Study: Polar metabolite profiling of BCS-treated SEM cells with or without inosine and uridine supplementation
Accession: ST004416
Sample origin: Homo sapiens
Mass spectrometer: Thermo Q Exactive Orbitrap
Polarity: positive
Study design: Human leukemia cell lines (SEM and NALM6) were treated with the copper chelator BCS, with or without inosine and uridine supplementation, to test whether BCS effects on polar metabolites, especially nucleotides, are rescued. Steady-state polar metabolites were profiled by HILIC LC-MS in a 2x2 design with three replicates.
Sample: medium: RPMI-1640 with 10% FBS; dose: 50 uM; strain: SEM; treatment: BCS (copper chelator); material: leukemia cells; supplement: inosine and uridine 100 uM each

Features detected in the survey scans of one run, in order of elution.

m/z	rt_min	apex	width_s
382.876	15.68	3.9e4	121
147.076	15.72	3.8e5	10
710.649	15.78	4.4e4	11
828.422	15.80	1.1e5	7
180.894	15.84	7.0e4	216
712.220	15.86	6.3e4	5
621.818	15.94	4.0e4	15
232.092	15.97	5.9e4	116
712.219	16.01	5.3e4	21
396.915	16.01	5.2e4	184
705.938	16.01	4.4e4	18
621.192	16.11	1.2e5	10
176.103	16.11	7.4e4	41
242.985	16.13	5.3e4	43
185.092	16.19	6.0e5	5
249.108	16.19	6.0e5	5
147.076	16.19	5.9e5	5
116.071	16.19	4.8e5	9
247.092	16.19	4.0e5	9
166.071	16.19	2.6e5	9
231.097	16.19	2.3e5	5
203.103	16.19	2.0e5	9
221.003	16.19	1.4e5	13
201.087	16.19	1.2e5	9
258.110	16.19	9.8e4	11
219.097	16.19	7.6e4	6
171.076	16.19	6.4e4	26
173.092	16.19	5.9e4	11
232.081	16.19	5.6e4	18
143.081	16.19	5.1e4	48
132.077	16.19	4.1e4	19
712.007	16.21	4.1e4	22
706.224	16.25	5.4e4	15
400.887	16.25	5.2e4	191
621.818	16.29	4.7e4	9
119.085	16.31	2.1e5	121
256.983	16.39	5.2e4	111
375.937	16.43	7.5e4	129
244.023	16.43	5.4e4	176
202.997	16.43	4.8e4	172
